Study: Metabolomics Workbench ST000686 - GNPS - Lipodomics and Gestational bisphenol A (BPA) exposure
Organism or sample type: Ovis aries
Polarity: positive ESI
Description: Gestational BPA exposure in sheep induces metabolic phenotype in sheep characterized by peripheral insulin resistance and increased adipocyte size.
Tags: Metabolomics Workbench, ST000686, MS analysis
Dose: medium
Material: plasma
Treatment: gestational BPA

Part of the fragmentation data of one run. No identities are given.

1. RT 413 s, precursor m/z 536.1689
73.0471:2 147.0646:11 149.0449:6 207.0318:2 221.0837:6 223.0639:4 265.0179:4 281.0513:82 297.0804:2 299.0631:19 326.9677:14 341.0197:12 344.9770:2 359.0269:2 415.0374:23 503.1085:32 519.1392:25 536.1677:100

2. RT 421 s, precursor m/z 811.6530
86.0975:3 124.9999:7 184.0730:100 185.0754:41 524.3719:2 525.3757:2 808.9929:12

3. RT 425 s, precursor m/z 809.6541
146.9814:10 184.0735:100 185.0767:4 604.5421:15 625.5204:9 626.5238:65 749.5130:8 750.5172:85 806.9948:5

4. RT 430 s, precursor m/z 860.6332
86.0969:4 146.9808:5 655.5635:10 675.5317:4 676.5377:14 677.5445:80 789.6245:4 800.5315:10 801.5370:100

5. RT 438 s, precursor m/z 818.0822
184.0729:100 185.0762:5 465.3461:11 466.3507:8 506.3626:2 613.5540:2 629.5586:3 635.5392:9 715.4609:4 758.5068:28 759.5303:41 776.5142:3 800.6765:6 818.0919:19

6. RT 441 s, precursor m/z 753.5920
184.0714:3 203.1791:4 204.1810:3 269.2267:4 270.2283:4 294.3144:6 295.3179:5 361.2737:80 362.2771:100 392.2924:58 393.2947:52 484.2821:5 485.2900:6 570.5229:22 590.5580:6 612.5460:30 694.5143:37 710.5167:12 713.2300:5 735.5512:11

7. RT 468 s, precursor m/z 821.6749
638.5878:56 762.5813:100 819.0089:3

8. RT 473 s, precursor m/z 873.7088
86.0974:8 87.1023:1 184.0714:1 198.0886:4 554.3243:1 652.5925:1 776.5931:2 801.6813:1 802.6339:10 802.6895:2 814.1132:1 814.5425:1 814.6087:1 815.6968:1 835.6665:4 836.6748:2 843.6500:4 844.1598:2 870.8671:1 873.7070:100

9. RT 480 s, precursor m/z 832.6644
146.9807:1 184.0721:2 612.6108:2 627.5304:1 630.6210:2 631.6290:1 649.5192:12 772.4698:1 773.5120:13 774.6328:2 803.1243:2 803.6271:2 829.9131:1 829.9789:1 832.6641:100

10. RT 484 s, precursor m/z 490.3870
100.1129:97 490.3907:100

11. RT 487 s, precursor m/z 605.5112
57.0682:1 147.1187:1 264.2440:2 265.2613:3 271.2058:4 279.1165:9 297.1280:1 335.1775:5 343.0977:1 493.1898:1 503.3289:1 545.5233:2 549.2628:6 587.5695:2 605.5117:100

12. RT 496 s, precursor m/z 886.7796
86.0972:4 184.0714:5 198.0895:3 641.6037:2 703.5596:1 767.6001:2 807.5913:1 815.6992:6 821.4672:1 823.6613:3 824.6719:1 826.5764:4 826.6321:1 826.6739:6 827.5486:3 827.5995:2 827.6637:2 838.6688:1 845.6580:3 857.1348:1 868.7103:3 886.7754:100

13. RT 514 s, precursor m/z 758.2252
147.0641:2 149.0433:1 184.0727:4 207.0308:1 221.0832:4 266.9986:1 281.0508:17 295.1023:1 299.0618:4 326.9661:1 341.0182:7 355.0702:6 359.0296:2 369.1215:1 415.0374:6 429.0891:10 475.0052:1 503.1085:14 741.1986:1 755.7869:1 758.2242:100

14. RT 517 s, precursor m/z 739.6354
59.0624:9 146.9819:1 282.2773:1 333.2120:1 361.2792:1 371.1862:1 379.2834:1 556.5078:9 603.4726:1 639.5413:1 679.5788:1 680.5032:16 701.5496:1 703.5625:2 722.5870:1 737.2170:1 739.6328:100

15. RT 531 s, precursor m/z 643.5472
109.1014:2 135.1156:2 147.1171:3 161.1319:1 268.2703:2 275.1598:4 275.1990:5 335.2561:1 341.3045:13 342.3068:11 367.3387:2 369.3520:38 501.4548:1 608.5697:62 626.5798:2 643.5462:100

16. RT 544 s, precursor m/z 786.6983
88.1122:7 184.0722:100 685.5545:25 699.5961:4 784.0756:3 786.6999:62

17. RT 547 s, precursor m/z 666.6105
161.1338:1 264.2670:4 266.2772:1 273.2589:1 278.2837:1 283.2586:1 296.2954:1 309.2785:1 311.2928:2 368.3831:1 369.3598:2 370.3526:5 370.3708:4 371.3599:2 607.5695:2 610.4010:1 630.6611:2 648.6656:16 649.5925:2 666.6060:100

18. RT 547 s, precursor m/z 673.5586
133.1022:1 148.1221:1 161.1300:2 175.1469:2 191.1799:1 230.1942:2 233.2233:1 285.2314:3 287.1974:2 287.2463:2 303.2261:2 304.2343:1 305.2083:5 305.2320:1 368.3431:2 369.3524:4 370.3524:11 371.3587:5 613.5537:1 655.5846:1 655.6713:1 673.5542:100

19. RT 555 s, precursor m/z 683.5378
315.1931:20 367.3361:2 368.3390:3 369.3509:8 370.3548:9 648.5790:4 681.4358:2 683.5380:100

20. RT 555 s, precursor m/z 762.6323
184.0726:25 343.2597:2 508.5113:7 680.6238:100 702.6028:5 744.7249:4

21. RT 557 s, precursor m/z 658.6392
360.3524:19 640.6298:100 658.6483:39

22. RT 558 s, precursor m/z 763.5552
184.0723:19 185.0760:4 317.1786:15 335.1894:16 353.2022:5 369.3523:6 395.2109:7 508.5077:2 509.5129:5 680.6208:6 681.6255:100 703.5383:3 703.6102:6 745.7286:4 763.5610:65

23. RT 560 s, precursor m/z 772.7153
184.0726:10 516.4764:1 530.4902:1 544.5037:1 664.6579:1 671.5966:1 687.5701:10 690.5845:1 710.5572:1 712.5707:1 770.2236:1 772.7161:100

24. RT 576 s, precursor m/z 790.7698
184.0723:20 185.0755:3 186.0765:1 266.2820:1 284.2953:1 490.4977:2 493.4250:2 508.5097:43 519.4420:2 522.5262:6 526.5203:6 534.5296:2 536.5396:2 547.4706:1 548.5425:1 561.4857:2 730.5881:1 731.5870:3 772.7563:20 790.7671:100

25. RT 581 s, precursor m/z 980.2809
207.0334:1 221.0831:3 281.0510:7 295.1036:1 299.0589:2 341.0174:3 355.0698:7 415.0360:2 429.0892:11 503.1080:9 920.5712:2 920.6210:1 921.7423:1 921.8007:1 963.2599:2 980.2813:100

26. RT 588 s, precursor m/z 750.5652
88.0726:1 88.1123:12 184.0722:2 369.3566:1 462.2900:1 463.3055:1 512.5073:1 551.3426:1 691.5249:1 715.5813:2 732.4610:1 733.5918:2 748.1683:1 750.5588:100

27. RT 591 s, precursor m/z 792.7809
184.0714:3 493.4256:11 495.4428:6 507.4405:3 508.5085:16 519.4417:11 521.4587:19 522.5245:13 533.4579:4 535.4719:7 536.5417:18 540.5397:4 547.4742:7 549.4891:11 554.5502:7 563.5053:13 575.5041:6 577.5220:3 603.5359:4 732.5896:4 774.7722:16 792.7842:100

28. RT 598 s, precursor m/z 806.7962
184.0733:6 284.2941:3 504.5149:3 507.4418:11 509.4579:11 521.4557:3 522.5250:41 533.4579:11 535.4721:22 537.4892:4 540.5358:9 547.4728:14 549.4908:5 550.5559:8 561.4875:5 563.5046:18 568.5652:3 575.5045:13 577.5200:8 623.4991:3 788.7890:19 806.7982:100

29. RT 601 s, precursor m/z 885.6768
885.5048:1 885.5685:1 885.5978:1 885.6766:100 885.7618:17 885.8083:14

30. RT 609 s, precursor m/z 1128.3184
221.0846:3 281.0515:3 295.1036:1 299.0620:1 341.0173:2 355.0710:11 359.0321:1 369.1234:1 415.0378:1 429.0898:10 489.0562:1 503.1071:4 577.1240:1 837.6840:1 1110.7236:1 1111.2974:3 1128.3223:100
